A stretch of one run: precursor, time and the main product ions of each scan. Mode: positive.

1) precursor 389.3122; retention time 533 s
387.2302 : 78.5
331.2628 : 100.0
329.1939 : 60.2
320.3810 : 55.9
250.1624 : 47.3
182.8926 : 45.2
176.0404 : 49.5
149.0247 : 85.0
135.1156 : 44.1
109.0618 : 41.9

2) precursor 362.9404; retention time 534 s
361.2647 : 100.0
361.2127 : 33.8
361.1600 : 37.2
250.1121 : 27.1
247.1026 : 25.1
223.0933 : 23.2
219.1040 : 23.2
207.1341 : 29.5
158.9651 : 45.4
121.0976 : 23.2

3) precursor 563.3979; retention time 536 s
561.4361 : 100.0
561.3822 : 76.6
561.3522 : 74.4
503.3550 : 54.3
335.2198 : 50.0
284.3012 : 53.2
263.1257 : 50.0
233.0810 : 59.6
226.9519 : 61.7
204.1002 : 57.4

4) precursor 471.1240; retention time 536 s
469.3629 : 10.5
341.1817 : 10.3
286.0373 : 16.5
224.9102 : 10.9
174.1064 : 14.6
173.1148 : 13.2
172.1150 : 100.0
128.1440 : 24.3
117.0540 : 12.5
116.0527 : 43.9

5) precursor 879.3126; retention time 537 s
631.1172 : 20.1
473.0990 : 43.2
472.1107 : 29.7
471.1053 : 100.0
459.3519 : 20.1
434.1057 : 18.7
420.3044 : 19.8
345.8851 : 17.9
226.9511 : 30.0
125.0609 : 18.3

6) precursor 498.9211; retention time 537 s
495.8306 : 100.0
433.3596 : 53.3
395.1570 : 53.3
312.1094 : 52.2
275.1408 : 51.1
226.9516 : 55.6
193.1891 : 51.1
177.0903 : 50.0
173.0244 : 63.3
155.1091 : 54.4

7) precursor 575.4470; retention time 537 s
573.4845 : 84.3
573.4460 : 85.6
515.3977 : 57.8
347.2969 : 63.9
335.1844 : 65.1
319.1791 : 57.8
307.1608 : 100.0
207.0652 : 71.1
169.0446 : 57.8
153.0289 : 56.7

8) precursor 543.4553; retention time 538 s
541.4230 : 100.0
541.3859 : 79.3
541.3427 : 59.8
483.3695 : 56.3
457.3872 : 52.9
345.2263 : 55.2
318.2822 : 51.7
251.1610 : 62.1
117.0967 : 55.2
91.0696 : 72.4

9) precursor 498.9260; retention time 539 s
497.3513 : 30.9
496.2612 : 43.4
473.3069 : 33.2
393.4060 : 42.8
343.2212 : 54.8
309.1591 : 32.6
269.0702 : 31.4
267.0726 : 36.6
258.1995 : 28.6
226.9512 : 100.0

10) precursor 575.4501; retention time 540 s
573.4182 : 100.0
542.8330 : 40.2
462.3626 : 37.9
362.2906 : 49.2
361.2761 : 37.9
333.2713 : 75.0
265.1109 : 38.6
240.9302 : 38.6
149.0901 : 39.4
123.0410 : 37.1

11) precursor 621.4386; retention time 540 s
619.4085 : 100.0
577.2552 : 81.0
575.4014 : 77.6
405.3130 : 81.0
370.1290 : 84.5
335.2691 : 89.7
240.9240 : 81.0
226.9508 : 86.2
123.1183 : 84.5
121.0643 : 94.8

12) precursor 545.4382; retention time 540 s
543.4352 : 100.0
543.3824 : 51.1
511.3349 : 42.1
487.4065 : 48.9
476.2893 : 39.9
469.7357 : 36.8
333.2662 : 46.6
315.2668 : 42.1
164.0662 : 41.3
109.0614 : 40.6

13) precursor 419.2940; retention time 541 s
417.3221 : 67.6
380.1757 : 66.2
358.6787 : 67.6
347.2036 : 100.0
331.1913 : 73.5
237.1672 : 75.0
213.1695 : 70.6
193.1971 : 66.2
163.0814 : 78.0
137.0936 : 66.2

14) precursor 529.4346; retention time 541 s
527.4327 : 80.8
527.3734 : 100.0
527.2977 : 98.6
526.0175 : 64.4
471.3168 : 64.4
398.2287 : 72.6
335.2661 : 72.6
226.9622 : 63.0
210.1206 : 65.7
187.1534 : 79.5

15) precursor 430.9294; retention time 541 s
429.3285 : 62.3
410.1284 : 36.1
389.3226 : 36.1
345.2224 : 39.3
306.2123 : 36.9
267.8406 : 38.5
226.9482 : 100.0
196.1463 : 35.3
165.0929 : 38.5
149.1366 : 39.3

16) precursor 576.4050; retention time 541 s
574.5053 : 52.7
574.4410 : 38.0
573.4589 : 87.6
573.4128 : 100.0
540.3699 : 38.8
334.2720 : 46.5
295.1412 : 45.7
232.1206 : 45.7
188.1049 : 42.6
133.0871 : 46.5

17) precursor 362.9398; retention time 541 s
361.3082 : 21.5
361.2684 : 100.0
361.2344 : 73.1
361.1968 : 44.2
276.1714 : 21.9
193.0754 : 19.4
179.0741 : 19.0
158.9655 : 43.4
123.0479 : 19.0
55.9903 : 19.4

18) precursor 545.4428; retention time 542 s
543.4354 : 100.0
486.4012 : 36.0
457.3841 : 36.8
447.3141 : 36.0
319.1881 : 44.0
291.2281 : 64.8
279.1995 : 44.0
278.8970 : 39.2
264.2889 : 36.0
239.0591 : 41.6

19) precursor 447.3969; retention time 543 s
445.3588 : 100.0
408.2652 : 34.9
383.1550 : 31.5
359.1735 : 30.1
211.1031 : 41.1
207.0912 : 30.8
197.7892 : 31.5
184.9738 : 35.6
137.1335 : 32.9
121.1042 : 30.1

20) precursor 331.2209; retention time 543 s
270.0967 : 70.6
258.8687 : 100.0
221.1135 : 78.4
219.1364 : 68.6
218.8683 : 80.4
203.0184 : 84.3
195.0166 : 78.4
172.1042 : 90.2
159.1132 : 72.5
99.0593 : 84.3

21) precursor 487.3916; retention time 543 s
485.3717 : 100.0
376.2207 : 68.5
375.2331 : 54.3
361.1527 : 52.2
317.1935 : 55.5
297.1524 : 54.3
259.0801 : 56.5
135.1202 : 55.5
123.0769 : 56.5
111.1251 : 63.0

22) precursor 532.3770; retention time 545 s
530.4131 : 80.2
529.4736 : 87.5
529.4229 : 100.0
529.3729 : 68.7
529.2999 : 48.9
395.0666 : 43.7
242.9219 : 51.0
217.1200 : 47.9
183.0704 : 55.2
178.1117 : 51.0

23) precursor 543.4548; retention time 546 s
541.3785 : 100.0
483.3806 : 53.1
458.4572 : 45.2
457.4009 : 44.3
340.9984 : 43.4
322.7047 : 47.8
319.2281 : 53.1
269.1523 : 46.0
226.8639 : 47.8
97.1001 : 46.0

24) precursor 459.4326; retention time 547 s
457.3579 : 95.2
390.2504 : 77.4
361.2961 : 75.8
280.2084 : 80.7
279.1500 : 82.2
241.1071 : 79.0
209.1583 : 100.0
165.0624 : 80.7
123.1143 : 75.8
123.0392 : 77.4

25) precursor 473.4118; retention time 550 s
471.3763 : 58.7
441.2420 : 30.3
361.1937 : 30.9
263.1351 : 32.1
209.0804 : 26.5
203.9891 : 28.4
172.1160 : 100.0
138.1326 : 26.5
133.0825 : 29.6
116.0526 : 31.5

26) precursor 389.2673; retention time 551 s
369.2160 : 76.8
357.2336 : 80.4
331.2593 : 76.8
323.2340 : 71.4
287.1512 : 92.8
231.0711 : 76.8
207.1829 : 69.7
203.1036 : 100.0
149.0335 : 87.5
109.0660 : 89.3

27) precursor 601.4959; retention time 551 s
599.5074 : 42.6
599.4631 : 100.0
583.4479 : 48.1
436.1238 : 44.2
391.2699 : 34.9
329.2520 : 34.9
315.1763 : 35.7
277.1686 : 37.2
189.1605 : 39.5
159.9629 : 36.4

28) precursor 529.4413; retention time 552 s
527.4418 : 100.0
527.3962 : 83.5
527.3216 : 81.0
474.4012 : 74.7
469.3273 : 68.3
434.1766 : 67.1
328.9558 : 78.5
165.0882 : 91.1
151.0951 : 64.6
113.0574 : 63.3

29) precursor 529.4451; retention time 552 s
527.7317 : 64.4
527.4066 : 100.0
527.3098 : 58.9
439.2883 : 54.4
291.1684 : 52.2
275.1575 : 52.2
205.1709 : 54.4
165.0907 : 51.1
133.0896 : 51.1
129.0972 : 50.0

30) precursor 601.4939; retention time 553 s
599.4653 : 100.0
599.4283 : 92.3
598.4019 : 90.3
527.4163 : 68.9
515.4814 : 48.5
467.2519 : 51.5
331.2700 : 48.5
305.2141 : 51.5
293.1449 : 51.5
155.0695 : 47.6

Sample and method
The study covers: Acropora, Porites
MS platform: maXis
Preparation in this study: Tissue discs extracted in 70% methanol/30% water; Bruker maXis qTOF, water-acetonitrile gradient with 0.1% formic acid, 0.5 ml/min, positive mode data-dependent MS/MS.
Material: coral or algae tissue disc
Transect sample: A
Extract: 70% methanol
Setting: Starbuck island
Method: maXis qTOF positive mode
Title: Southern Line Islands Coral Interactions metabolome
